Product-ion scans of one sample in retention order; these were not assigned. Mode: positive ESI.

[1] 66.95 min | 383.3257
133.081(8)
135.030(7)
147.157(7)
148.142(4)
157.192(13)
159.115(5)
163.142(7)
165.113(9)
175.196(8)
189.099(10)
190.118(6)
197.037(5)
201.091(5)
206.252(7)
214.067(13)
226.102(7)
240.101(5)
248.166(8)
258.075(8)
273.232(9)
274.280(10)
281.284(11)
290.234(6)
304.284(8)
309.340(5)
324.208(11)
325.106(5)
327.075(100)
328.203(7)
341.349(7)
348.365(8)
355.236(9)
365.331(44)
366.271(64)
367.397(9)
373.267(5)

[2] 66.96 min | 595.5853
126.043(20)
138.931(23)
151.123(16)
155.048(23)
164.004(20)
198.175(18)
225.237(19)
236.105(34)
257.190(43)
278.293(19)
282.327(36)
283.118(40)
284.029(13)
287.147(31)
299.204(31)
311.285(67)
312.181(17)
317.256(44)
319.248(58)
320.815(14)
339.223(27)
343.179(34)
390.265(33)
400.423(35)
469.174(46)
471.504(22)
477.201(32)
496.328(18)
502.034(13)
512.738(29)
528.454(35)
531.427(56)
567.578(22)
577.382(100)
578.315(60)
580.277(99)

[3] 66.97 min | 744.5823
184.009(100)
504.358(6)
603.536(82)
684.536(5)
685.586(3)
725.810(5)
726.741(7)

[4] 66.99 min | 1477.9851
95.084(7)
109.100(5)
121.100(4)
135.115(3)
176.990(3)
256.955(13)
265.249(9)
274.965(100)
601.510(44)
603.526(45)

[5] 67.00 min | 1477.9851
601.577(35)
602.563(5)
603.593(33)
857.535(4)
859.567(3)
875.531(100)
876.539(15)
877.523(91)
878.492(3)

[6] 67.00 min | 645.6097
93.069(5)
95.084(48)
97.100(100)
107.084(8)
109.100(38)
111.115(49)
121.100(16)
123.115(16)
125.131(11)
135.115(12)
137.131(7)
149.130(7)
151.146(4)
163.145(4)
165.161(3)
265.248(4)
645.603(7)

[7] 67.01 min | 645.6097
137.081(5)
149.113(6)
151.112(8)
163.111(6)
165.166(6)
177.170(6)
191.141(8)
205.155(8)
207.138(5)
219.232(8)
233.119(8)
247.266(9)
251.235(6)
261.242(8)
263.160(9)
265.224(8)
279.290(5)
281.296(7)
289.301(10)
291.213(8)
307.247(26)
317.258(5)
319.325(7)
331.364(6)
345.332(48)
363.316(100)
371.410(18)
373.451(30)
377.386(5)
389.367(89)
391.388(43)
403.464(8)
405.470(6)
609.638(6)
627.562(35)
628.524(8)

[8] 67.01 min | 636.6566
268.296(100)
286.306(21)
368.384(24)
618.645(65)
636.655(5)

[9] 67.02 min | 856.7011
184.080(100)
185.089(29)
186.037(12)
278.812(5)
339.109(4)
503.445(7)
521.401(3)
533.483(7)
562.469(5)
572.120(6)
573.504(11)
575.604(20)
588.552(21)
599.723(15)
600.693(4)
601.662(16)
602.659(3)
604.546(9)
616.387(5)
641.698(3)
672.748(3)
715.694(25)
726.662(5)
733.654(4)
748.784(14)
783.626(9)
790.648(7)
801.489(6)
807.362(5)
812.962(3)
813.766(7)
820.434(6)
838.017(7)
838.891(6)

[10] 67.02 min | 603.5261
91.053(5)
93.069(32)
95.084(100)
96.088(4)
97.064(5)
97.100(45)
107.084(28)
109.100(64)
111.079(6)
111.115(20)
113.095(3)
121.100(64)
123.115(21)
135.115(56)
137.131(7)
139.110(4)
149.130(25)
151.146(6)
153.125(5)
163.146(10)
165.161(6)
177.161(3)
247.239(10)
265.249(14)
603.524(9)

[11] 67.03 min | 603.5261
135.117(6)
149.122(7)
163.118(4)
165.095(4)
247.227(19)
248.218(3)
265.231(100)
266.151(6)
303.285(5)
321.281(33)
339.191(4)
529.646(17)
547.676(5)
585.597(4)

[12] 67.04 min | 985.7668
329.249(9)
385.819(13)
388.899(18)
390.154(24)
433.276(13)
434.506(10)
524.596(17)
537.618(16)
552.480(25)
575.587(10)
576.730(9)
629.845(11)
645.763(17)
660.931(10)
683.687(15)
696.812(14)
701.504(10)
705.435(9)
825.211(16)
829.870(14)
836.298(18)
839.847(12)
866.514(9)
896.008(16)
900.890(23)
924.074(14)
925.485(69)
926.870(15)
930.551(17)
931.379(10)
941.541(16)
943.623(12)
949.524(54)
967.081(92)
967.957(100)
968.903(19)

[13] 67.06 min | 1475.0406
447.452(25)
575.617(31)
577.664(16)
599.791(37)
601.540(86)
602.551(98)
603.854(30)
606.889(19)
626.732(16)
724.588(17)
801.387(47)
850.651(21)
853.559(42)
854.648(30)
855.411(43)
856.399(27)
857.705(24)
871.412(88)
872.509(69)
873.439(98)
874.507(84)
875.630(100)
876.691(72)
879.534(20)
881.651(70)
882.537(15)
894.983(18)
897.506(47)
900.557(81)
902.468(20)
1218.929(18)
1415.146(73)
1415.996(54)
1416.994(16)
1439.983(15)
1457.166(16)

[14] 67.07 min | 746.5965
183.972(100)
184.952(9)
729.373(4)

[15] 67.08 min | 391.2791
121.112(13)
135.068(10)
149.031(11)
163.110(10)
167.123(31)
177.132(7)
179.172(18)
207.115(14)
265.128(11)
282.217(15)
293.269(13)
299.371(17)
338.845(10)
345.183(11)
349.277(24)
355.349(56)
363.335(81)
373.155(100)
379.190(26)

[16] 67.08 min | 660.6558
252.265(12)
264.265(100)
280.296(5)
282.275(18)
292.295(41)
310.306(7)

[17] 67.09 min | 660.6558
264.238(47)
282.245(4)
292.251(21)
396.413(4)
630.707(15)
642.675(100)
643.351(4)
660.655(37)

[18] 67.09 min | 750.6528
95.084(11)
97.100(6)
109.100(10)
111.115(3)
121.100(9)
123.115(6)
127.110(9)
135.115(9)
137.130(3)
141.125(4)
149.130(4)
184.071(100)
185.074(22)
186.075(7)
237.218(4)
251.233(6)
265.249(8)
437.356(3)
451.372(52)
453.387(8)
465.387(39)
477.387(5)
479.402(24)
493.418(4)
561.479(7)
575.495(16)
589.510(31)

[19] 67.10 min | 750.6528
184.051(35)
185.035(8)
364.313(6)
387.450(4)
390.324(8)
437.419(7)
451.420(100)
453.427(18)
465.447(75)
477.503(8)
479.441(46)
491.457(3)
493.488(11)
505.479(4)
507.518(4)
547.494(4)
561.558(18)
575.570(39)
589.614(85)
732.727(5)
733.713(36)

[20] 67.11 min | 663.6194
95.084(4)
97.100(6)
109.100(3)
265.268(3)
439.196(12)
495.258(100)
551.320(71)
607.381(20)
663.610(4)

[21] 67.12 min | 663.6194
311.339(5)
393.397(4)
551.337(12)
607.404(100)
608.472(10)
645.657(38)

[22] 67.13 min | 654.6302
269.162(4)
283.214(4)
596.725(3)
599.360(4)
619.667(49)
623.808(4)
636.668(57)
637.607(100)
638.524(11)

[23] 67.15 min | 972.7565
91.053(7)
93.069(8)
95.084(39)
97.100(24)
100.111(7)
107.084(15)
109.100(100)
111.079(6)
119.084(11)
123.115(11)
125.094(23)
127.110(6)
135.079(6)
154.122(6)
155.105(19)
158.055(6)
159.063(6)
171.063(9)
171.097(7)
173.114(6)
184.071(23)
185.078(5)
199.093(6)
227.123(10)
229.139(7)
239.234(9)
241.139(5)
255.155(10)
311.217(6)
313.268(7)
355.279(5)
367.277(6)
395.311(5)
437.362(5)
467.368(16)
719.365(4)

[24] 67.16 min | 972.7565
355.267(15)
383.275(33)
439.358(21)
465.253(25)
467.411(100)
478.824(17)
483.398(50)
495.431(15)
518.678(13)
534.408(14)
557.347(20)
562.864(16)
564.400(14)
574.437(16)
582.703(18)
609.517(17)
618.508(15)
630.764(18)
637.368(17)
653.666(14)
671.619(15)
689.416(14)
777.606(22)
790.856(16)
796.754(26)
813.674(26)
814.669(17)
826.095(14)
873.629(15)
895.092(20)
909.885(17)
912.324(30)
913.769(27)
954.058(94)
955.157(42)
963.024(34)

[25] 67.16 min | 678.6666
133.084(27)
165.089(8)
182.939(7)
184.070(100)
191.880(6)
247.202(16)
253.831(7)
264.265(17)
291.228(21)
310.306(9)
328.316(28)
424.469(5)
622.219(13)
643.440(8)
678.667(15)

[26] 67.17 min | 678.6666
183.979(5)
328.362(6)
364.157(4)
395.453(3)
617.784(3)
620.417(3)
622.258(5)
623.500(3)
660.731(100)
661.543(78)
662.542(8)

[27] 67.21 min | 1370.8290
427.222(13)
444.509(15)
663.591(14)
666.572(32)
742.498(20)
768.636(13)
773.520(20)
808.415(16)
810.597(17)
815.772(16)
840.717(16)
875.889(17)
900.826(31)
958.016(15)
1018.984(23)
1047.534(21)
1087.214(19)
1128.080(33)
1168.244(14)
1181.967(14)
1187.967(15)
1238.229(16)
1243.828(28)
1260.138(18)
1277.049(21)
1284.957(25)
1293.140(18)
1302.245(18)
1312.032(47)
1314.526(22)
1340.058(15)
1341.899(17)
1353.249(19)
1354.201(100)
1354.992(27)
1362.404(22)

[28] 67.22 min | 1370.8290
429.214(18)
484.126(24)
534.912(21)
559.413(16)
563.546(22)
650.713(24)
670.648(24)
671.841(13)
703.878(13)
725.410(15)
730.453(18)
782.605(26)
783.573(12)
825.538(20)
849.655(35)
850.547(22)
852.666(14)
878.763(30)
949.819(32)
955.640(17)
991.105(22)
1043.982(20)
1078.410(27)
1086.926(14)
1115.147(19)
1183.509(18)
1191.572(21)
1217.956(28)
1286.063(38)
1288.830(14)
1325.923(33)
1330.247(16)
1352.163(95)
1353.306(100)
1354.248(32)
1362.671(24)

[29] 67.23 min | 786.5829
183.982(100)
226.227(4)
230.272(3)
253.113(7)
355.215(9)
364.222(3)
395.378(7)
420.297(6)
489.190(10)
490.416(18)
502.294(4)
503.531(9)
508.543(5)
518.664(8)
533.452(15)
534.462(21)
557.645(9)
589.679(9)
604.215(4)
617.630(5)
640.912(3)
674.646(6)
713.483(7)
726.115(12)
726.975(6)
728.400(7)
730.486(5)
740.956(8)
744.313(7)
751.387(13)
757.898(13)
766.891(8)
768.642(34)
769.798(6)
772.498(8)
773.314(5)

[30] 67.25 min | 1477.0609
95.084(8)
102.059(3)
103.967(4)
122.927(4)
135.115(4)
145.059(3)
207.952(4)
256.956(10)
264.895(4)
274.965(100)
314.798(5)
372.829(4)
502.832(4)
601.041(4)
601.510(32)
602.512(26)
692.898(4)
772.276(4)
833.060(4)
838.528(4)
862.211(4)
956.708(4)
1011.546(4)
1069.696(4)
1088.957(4)
1092.223(4)
1263.166(5)
1263.593(5)
1263.907(9)
1266.154(4)
1298.567(5)
1336.798(6)

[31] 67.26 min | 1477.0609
599.474(4)
600.838(4)
601.516(37)
602.565(27)
603.569(5)
604.604(3)
857.614(4)
858.627(5)
873.620(17)
874.528(12)
875.505(100)
876.508(94)
877.546(14)
878.586(12)
881.567(3)
901.798(3)

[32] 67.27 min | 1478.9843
95.084(6)
97.100(3)
109.100(3)
121.099(3)
135.115(4)
176.990(3)
256.955(11)
265.249(8)
274.965(100)
275.969(3)
601.511(8)
602.512(10)
603.525(65)
604.529(11)
605.531(4)
877.484(4)

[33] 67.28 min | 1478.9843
601.549(9)
602.571(11)
603.553(31)
604.558(10)
859.629(4)
875.567(26)
876.639(40)
877.560(100)
878.508(31)
879.486(9)

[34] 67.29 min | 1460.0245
578.483(5)
606.762(17)
620.937(6)
746.611(11)
772.747(10)
773.936(7)
848.705(7)
853.558(14)
854.665(12)
859.584(43)
860.366(6)
871.615(8)
875.673(12)
879.740(15)
885.655(24)
940.495(7)
952.149(13)
1022.948(6)
1077.834(10)
1091.825(6)
1144.713(13)
1216.249(6)
1303.067(7)
1319.209(8)
1343.904(13)
1350.750(14)
1388.171(14)
1399.311(10)
1400.429(12)
1405.241(10)
1416.273(30)
1423.901(13)
1441.183(9)
1442.457(46)
1443.742(9)
1460.015(100)

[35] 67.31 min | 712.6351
95.084(23)
97.100(6)
109.100(21)
123.115(9)
137.130(5)
155.141(6)
183.171(18)
211.202(12)
239.233(8)
439.372(66)
467.402(100)
495.433(93)
523.464(29)

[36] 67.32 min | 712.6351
439.410(56)
467.448(81)
495.436(100)
523.631(31)
694.654(10)

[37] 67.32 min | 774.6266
184.085(100)
510.482(4)
591.548(3)
731.609(9)
756.218(4)
756.912(4)

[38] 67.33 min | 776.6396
184.009(100)
385.202(3)
479.298(3)
538.588(5)
548.473(4)
741.761(4)
758.933(3)

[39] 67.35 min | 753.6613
361.373(16)
362.223(31)
364.189(49)
365.243(27)
389.254(7)
390.392(27)
391.161(8)
392.238(100)
393.350(94)
451.455(6)
454.163(12)
466.387(4)
468.402(4)
479.381(5)
480.378(5)
482.452(4)
485.483(5)
571.528(8)
591.578(8)
607.552(6)
611.585(4)
612.589(24)
655.527(14)
683.588(5)
692.514(3)
693.513(8)
694.525(7)
695.542(54)
709.524(9)
710.642(19)
711.634(15)
718.809(5)
735.518(97)
736.554(49)
737.533(10)
745.200(6)

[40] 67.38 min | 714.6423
439.420(31)
440.418(82)
441.394(79)
467.467(29)
468.457(91)
469.436(100)
495.486(22)
496.470(68)
497.460(94)
523.491(9)
524.536(50)
525.530(76)
552.537(6)
553.558(13)
655.570(3)
696.607(5)

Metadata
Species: Homo sapiens
Instrument: LTQ Orbitrap Velos
Time: 24 h
Treatment: pandemic H1N1 influenza virus (Cal04)
Strain: Calu-3
Extract: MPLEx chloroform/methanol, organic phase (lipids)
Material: cultured lung cells, lipid extract
Method: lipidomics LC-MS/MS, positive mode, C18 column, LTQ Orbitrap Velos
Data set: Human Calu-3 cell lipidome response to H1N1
